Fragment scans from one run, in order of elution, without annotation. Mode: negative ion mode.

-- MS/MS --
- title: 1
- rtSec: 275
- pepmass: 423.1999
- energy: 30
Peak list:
328.0593=1.00
313.0357=0.85
343.0825=0.25
285.0411=0.05
269.0457=0.02
328.1866=0.02

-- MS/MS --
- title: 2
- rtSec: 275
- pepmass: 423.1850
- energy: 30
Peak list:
328.0592=1.00
313.0357=0.79
343.0827=0.27
285.0406=0.05
328.1864=0.02

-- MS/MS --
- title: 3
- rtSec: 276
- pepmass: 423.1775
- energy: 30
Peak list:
328.0591=1.00
313.0357=0.81
343.0829=0.26
285.0404=0.04
312.9598=0.03
328.1843=0.02

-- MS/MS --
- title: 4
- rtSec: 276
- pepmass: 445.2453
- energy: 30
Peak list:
107.1175=1.00

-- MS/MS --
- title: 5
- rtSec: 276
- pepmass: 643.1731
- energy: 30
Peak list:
437.1497=1.00
299.0087=0.36
481.1400=0.27
519.2245=0.15
599.1847=0.15
395.1430=0.12
280.9969=0.08
557.1759=0.08
179.0363=0.07
161.0255=0.07

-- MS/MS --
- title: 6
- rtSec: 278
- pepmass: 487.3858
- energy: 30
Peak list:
161.0244=1.00

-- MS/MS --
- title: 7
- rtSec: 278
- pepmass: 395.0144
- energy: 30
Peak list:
298.0482=1.00
283.0249=0.93
165.0193=0.85
315.0542=0.72
285.0287=0.51
300.0324=0.31
300.0574=0.29

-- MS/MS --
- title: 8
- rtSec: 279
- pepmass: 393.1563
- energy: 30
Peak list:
298.0484=1.00
283.0253=0.65
313.0720=0.23
255.0305=0.15
283.1190=0.03
298.1646=0.02

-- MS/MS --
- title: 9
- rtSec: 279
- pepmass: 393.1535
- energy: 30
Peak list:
298.0486=1.00
283.0249=0.73
313.0719=0.23
255.0304=0.12
282.9494=0.03
283.1211=0.02

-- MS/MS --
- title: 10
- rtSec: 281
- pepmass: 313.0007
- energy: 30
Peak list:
283.0254=1.00
255.0317=0.28

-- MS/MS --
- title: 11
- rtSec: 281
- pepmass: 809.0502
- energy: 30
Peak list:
393.0284=1.00
313.0726=0.95
415.0135=0.38
775.6146=0.03

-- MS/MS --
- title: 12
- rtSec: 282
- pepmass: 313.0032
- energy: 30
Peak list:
283.0255=1.00
255.0294=0.28
232.0359=0.05

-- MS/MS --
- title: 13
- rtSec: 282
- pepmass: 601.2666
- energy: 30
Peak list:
601.2664=1.00
161.0249=0.75

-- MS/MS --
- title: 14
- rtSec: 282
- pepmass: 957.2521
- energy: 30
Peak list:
393.0291=1.00
313.0717=0.28
313.8335=0.03

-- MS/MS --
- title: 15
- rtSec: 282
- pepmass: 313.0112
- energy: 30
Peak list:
283.0243=1.00
255.0338=0.25

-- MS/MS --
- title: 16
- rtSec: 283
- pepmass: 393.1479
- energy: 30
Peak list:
298.0486=1.00
283.0250=0.65
313.0715=0.24
255.0299=0.12
282.9574=0.03
283.1212=0.02

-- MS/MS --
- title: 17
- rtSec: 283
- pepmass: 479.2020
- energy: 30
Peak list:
267.1974=1.00
293.1757=0.50
256.9990=0.20
340.3835=0.18
311.1844=0.15

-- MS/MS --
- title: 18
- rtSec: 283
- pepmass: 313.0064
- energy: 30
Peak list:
283.0249=1.00
255.0315=0.47
212.3253=0.07

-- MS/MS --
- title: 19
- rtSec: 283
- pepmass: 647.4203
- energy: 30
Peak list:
603.2825=1.00
161.0243=0.59
179.0345=0.16
561.2709=0.07
135.0449=0.04
133.0292=0.03
381.0803=0.03

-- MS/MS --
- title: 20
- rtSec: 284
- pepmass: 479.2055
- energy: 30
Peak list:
267.1972=1.00
293.1752=0.46
311.1874=0.22
256.9993=0.11
185.0214=0.09
249.1880=0.08
177.0420=0.08

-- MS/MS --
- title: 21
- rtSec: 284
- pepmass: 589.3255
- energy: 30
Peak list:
483.3001=1.00
113.0232=0.29

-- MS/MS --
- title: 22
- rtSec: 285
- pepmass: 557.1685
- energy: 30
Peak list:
395.1404=1.00
256.9964=0.42
557.1664=0.38
179.0371=0.31
238.9887=0.21

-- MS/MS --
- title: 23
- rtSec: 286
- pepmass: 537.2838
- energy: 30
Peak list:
375.0689=1.00
179.0334=0.33
201.0166=0.28
161.0233=0.12

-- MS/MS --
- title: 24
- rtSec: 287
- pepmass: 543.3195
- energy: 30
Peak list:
113.0246=1.00

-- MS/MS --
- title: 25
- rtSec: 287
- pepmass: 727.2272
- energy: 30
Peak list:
683.2396=1.00
521.2087=0.63
727.2330=0.56
565.1999=0.32
603.2738=0.29

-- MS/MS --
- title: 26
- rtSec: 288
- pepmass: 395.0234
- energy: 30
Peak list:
298.0484=1.00
300.0554=0.58
165.0188=0.41
283.0241=0.38
313.0736=0.35
285.0319=0.23
315.0769=0.17
300.0270=0.16
255.0307=0.11
315.0522=0.09

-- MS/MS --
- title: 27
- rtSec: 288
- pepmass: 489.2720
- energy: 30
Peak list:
161.0236=1.00

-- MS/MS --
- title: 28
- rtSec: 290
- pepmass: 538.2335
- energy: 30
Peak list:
376.0741=1.00
173.0457=0.90
161.0243=0.61

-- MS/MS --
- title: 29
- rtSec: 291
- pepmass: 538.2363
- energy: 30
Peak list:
173.0447=1.00
161.0233=0.71
433.2808=0.50
375.0713=0.43
376.0808=0.24
376.0706=0.19

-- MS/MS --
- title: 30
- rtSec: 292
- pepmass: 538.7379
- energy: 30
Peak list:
161.0238=1.00
173.0474=0.45
495.2236=0.41
162.0280=0.33
356.7095=0.11

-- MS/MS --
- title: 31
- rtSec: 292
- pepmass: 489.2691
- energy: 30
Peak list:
161.0254=1.00

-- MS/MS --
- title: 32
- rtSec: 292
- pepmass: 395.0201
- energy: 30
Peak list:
298.0476=1.00
283.0262=0.85
165.0191=0.79
300.0304=0.69
313.0701=0.37
299.0564=0.24

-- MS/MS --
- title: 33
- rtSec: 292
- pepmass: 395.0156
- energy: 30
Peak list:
298.0489=1.00
300.0549=0.84
165.0182=0.77
300.0317=0.73
283.0278=0.44
285.0279=0.27

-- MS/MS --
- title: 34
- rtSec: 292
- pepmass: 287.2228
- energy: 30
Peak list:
287.2231=1.00

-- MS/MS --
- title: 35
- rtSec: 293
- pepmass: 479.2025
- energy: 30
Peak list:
479.2004=1.00
293.1777=0.85
162.0283=0.83
267.2009=0.42

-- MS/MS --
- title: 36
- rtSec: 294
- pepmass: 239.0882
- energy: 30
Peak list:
139.0395=1.00

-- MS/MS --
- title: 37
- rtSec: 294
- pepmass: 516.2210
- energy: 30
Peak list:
173.0455=1.00
179.0354=0.75
191.0562=0.68
354.0921=0.35
180.0389=0.29
174.0474=0.24
135.0440=0.20
192.0620=0.18
353.0864=0.16
389.2488=0.09

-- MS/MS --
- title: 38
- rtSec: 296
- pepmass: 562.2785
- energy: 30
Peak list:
161.0245=1.00
562.2725=0.85
162.0279=0.51
179.0344=0.26

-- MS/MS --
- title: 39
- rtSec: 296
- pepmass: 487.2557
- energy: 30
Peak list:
161.0234=1.00

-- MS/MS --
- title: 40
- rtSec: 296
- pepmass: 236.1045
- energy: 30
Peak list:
177.0924=1.00

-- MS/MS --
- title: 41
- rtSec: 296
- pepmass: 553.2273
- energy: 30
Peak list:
126.9992=1.00

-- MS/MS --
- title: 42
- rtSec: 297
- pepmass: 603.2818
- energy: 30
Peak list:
161.0239=1.00
603.2783=0.69

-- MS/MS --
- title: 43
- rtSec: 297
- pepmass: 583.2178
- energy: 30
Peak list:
101.0250=1.00
367.7805=0.64

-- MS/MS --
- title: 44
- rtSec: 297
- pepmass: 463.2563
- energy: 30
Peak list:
300.0268=1.00
271.0244=0.59

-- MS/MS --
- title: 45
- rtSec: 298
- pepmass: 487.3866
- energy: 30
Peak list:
101.0239=1.00
106.2324=0.38

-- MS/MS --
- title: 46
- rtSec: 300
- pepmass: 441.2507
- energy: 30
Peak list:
441.2570=1.00

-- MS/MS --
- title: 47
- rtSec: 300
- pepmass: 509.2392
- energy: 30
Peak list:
113.7300=1.00

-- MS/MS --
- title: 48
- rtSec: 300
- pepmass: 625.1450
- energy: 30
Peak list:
300.0290=1.00
625.1415=0.54
301.0354=0.22

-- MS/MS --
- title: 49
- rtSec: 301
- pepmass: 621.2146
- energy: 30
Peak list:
127.0006=1.00
467.2259=0.46

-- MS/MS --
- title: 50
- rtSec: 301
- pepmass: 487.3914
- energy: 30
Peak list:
101.0242=1.00

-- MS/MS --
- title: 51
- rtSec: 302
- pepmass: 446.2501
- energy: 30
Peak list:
118.5273=1.00
209.5891=0.94

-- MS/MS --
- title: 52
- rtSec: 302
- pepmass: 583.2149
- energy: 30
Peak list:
101.0240=1.00

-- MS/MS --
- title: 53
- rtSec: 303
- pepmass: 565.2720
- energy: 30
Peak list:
565.2713=1.00
403.2246=0.14

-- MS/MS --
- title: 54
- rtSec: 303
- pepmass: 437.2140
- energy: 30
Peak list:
367.1551=1.00

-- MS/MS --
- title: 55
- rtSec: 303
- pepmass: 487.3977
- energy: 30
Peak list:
425.9915=1.00

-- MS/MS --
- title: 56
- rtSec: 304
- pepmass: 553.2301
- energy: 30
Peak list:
127.0001=1.00

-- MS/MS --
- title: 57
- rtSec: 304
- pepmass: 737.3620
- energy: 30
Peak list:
293.2129=1.00
397.1360=0.69
415.1451=0.45

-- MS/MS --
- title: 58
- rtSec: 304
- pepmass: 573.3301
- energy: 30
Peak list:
485.3183=1.00
467.3042=0.59

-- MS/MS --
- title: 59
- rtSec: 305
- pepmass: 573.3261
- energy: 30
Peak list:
467.3002=1.00

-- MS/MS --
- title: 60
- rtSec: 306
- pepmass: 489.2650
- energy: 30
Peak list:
106.5702=1.00

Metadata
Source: Ipomoea batatas
Acquired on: Shimadzu LCMS-9030
Method: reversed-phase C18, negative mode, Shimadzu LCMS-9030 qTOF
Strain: Bellevue
Material: leaves
Extract: 80% methanol
Sample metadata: sample source: leaves Biological Replication; number: 2
Dataset: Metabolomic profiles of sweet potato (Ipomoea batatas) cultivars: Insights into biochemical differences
